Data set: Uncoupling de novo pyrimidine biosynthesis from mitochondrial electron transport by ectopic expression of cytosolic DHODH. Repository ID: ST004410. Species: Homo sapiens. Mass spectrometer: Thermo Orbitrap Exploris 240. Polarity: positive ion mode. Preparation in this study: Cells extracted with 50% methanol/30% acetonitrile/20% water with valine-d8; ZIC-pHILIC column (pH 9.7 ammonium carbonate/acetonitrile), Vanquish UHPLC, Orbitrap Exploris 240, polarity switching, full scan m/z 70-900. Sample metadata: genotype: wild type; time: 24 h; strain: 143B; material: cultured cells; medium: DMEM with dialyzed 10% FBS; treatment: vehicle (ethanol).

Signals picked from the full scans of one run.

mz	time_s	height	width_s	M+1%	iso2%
124.087	23	1.9e5	4	-	-
87.092	25	7.4e5	4	-	-
126.103	25	4.1e5	4	-	-
130.098	25	2.3e5	4	-	-
128.118	25	2.0e5	5	-	-
146.092	25	1.4e5	5	-	-
153.114	25	1.2e5	5	-	-
171.124	25	1.0e5	4	-	-
194.085	28	7.5e5	8	-	-
217.120	29	9.1e4	9	-	-
194.085	41	7.0e5	9	-	-
445.165	61	1.2e5	38	17	-
212.099	62	7.8e4	5	-	-
836.544	65	2.9e5	9	42	-
709.538	65	1.5e5	7	54	-
880.591	65	9.5e4	9	-	-
532.355	65	7.7e4	7	-	-
790.559	66	6.7e5	11	51	42
84.621	66	3.8e5	4	-	-
788.544	66	2.9e5	9	44	55
838.560	66	2.9e5	11	58	-
627.535	66	2.0e5	7	39	-
762.529	66	1.9e5	10	42	45
101.071	66	1.9e5	5	-	-
840.575	66	1.6e5	9	55	-
339.290	66	1.3e5	12	-	-
706.453	66	1.3e5	7	60	-
196.080	66	1.2e5	15	-	-
504.323	66	9.9e4	9	-	-
603.535	66	8.2e4	4	-	-
537.525	66	7.8e4	5	-	-
887.565	66	7.2e4	6	-	-
806.570	67	8.3e5	10	50	-
744.555	67	7.0e5	13	-	-
705.591	67	6.5e5	12	44	12
766.539	67	5.6e5	10	58	-
719.578	67	5.4e5	12	-	-
832.585	67	5.3e5	9	68	-
766.575	67	4.2e5	11	67	-
730.539	67	2.8e5	12	58	-
780.555	67	2.7e5	9	45	-
716.559	67	2.5e5	12	47	-
674.463	67	2.5e5	8	38	-
536.166	67	2.4e5	9	39	-
812.544	67	2.3e5	9	51	-
81.395	67	2.3e5	10	-	-
701.559	67	2.1e5	9	-	-
704.524	67	2.0e5	9	64	-
184.073	67	1.6e5	15	-	-
84.286	67	1.5e5	10	-	-
389.112	67	1.5e5	15	-	-
742.540	67	1.4e5	9	61	-
797.590	67	1.2e5	13	-	-
463.131	67	1.1e5	8	-	-
814.560	67	1.1e5	7	61	-
722.512	67	1.1e5	8	-	-
689.559	67	1.0e5	11	-	-
87.400	67	1.0e5	9	-	-
743.578	67	9.7e4	7	-	-
81.507	67	9.1e4	8	-	-
89.843	67	9.0e4	9	-	-
764.599	67	8.6e4	6	-	-
190.147	67	7.8e4	4	-	-
568.458	67	7.8e4	9	-	-
87.176	67	7.7e4	8	-	-
830.569	67	7.5e4	6	-	-
864.647	67	7.5e4	9	-	-
84.510	68	1.0e6	11	-	-
768.590	68	9.3e5	11	52	-
774.602	68	8.8e5	11	43	-
794.607	68	8.2e5	9	44	-
610.184	68	7.5e5	10	45	41
834.602	68	7.4e5	10	57	-
836.617	68	7.2e5	11	60	-
750.544	68	6.4e5	12	51	-
87.400	68	5.4e5	10	-	-
792.591	68	4.7e5	8	45	-
745.594	68	4.2e5	11	-	-
748.528	68	4.1e5	10	42	-
618.400	68	3.4e5	9	39	-
452.337	68	2.8e5	15	34	-
756.555	68	2.7e5	9	56	-
778.575	68	2.6e5	12	-	-
690.458	68	2.4e5	8	-	-
87.512	68	2.3e5	10	-	-
820.622	68	2.2e5	12	61	-
436.342	68	2.1e5	10	-	-
690.544	68	2.0e5	7	-	-
740.523	68	2.0e5	10	62	-
716.524	68	1.4e5	7	-	-
650.440	68	1.2e5	14	-	-
684.204	68	1.2e5	16	-	-
675.544	68	1.1e5	10	-	-
700.528	68	1.1e5	6	-	-
78.175	68	1.1e5	12	-	-
822.602	68	9.9e4	7	-	-
90.067	68	9.8e4	8	-	-
84.733	68	9.4e4	8	-	-
86.952	68	8.0e4	7	-	-
371.101	68	7.8e4	11	-	-
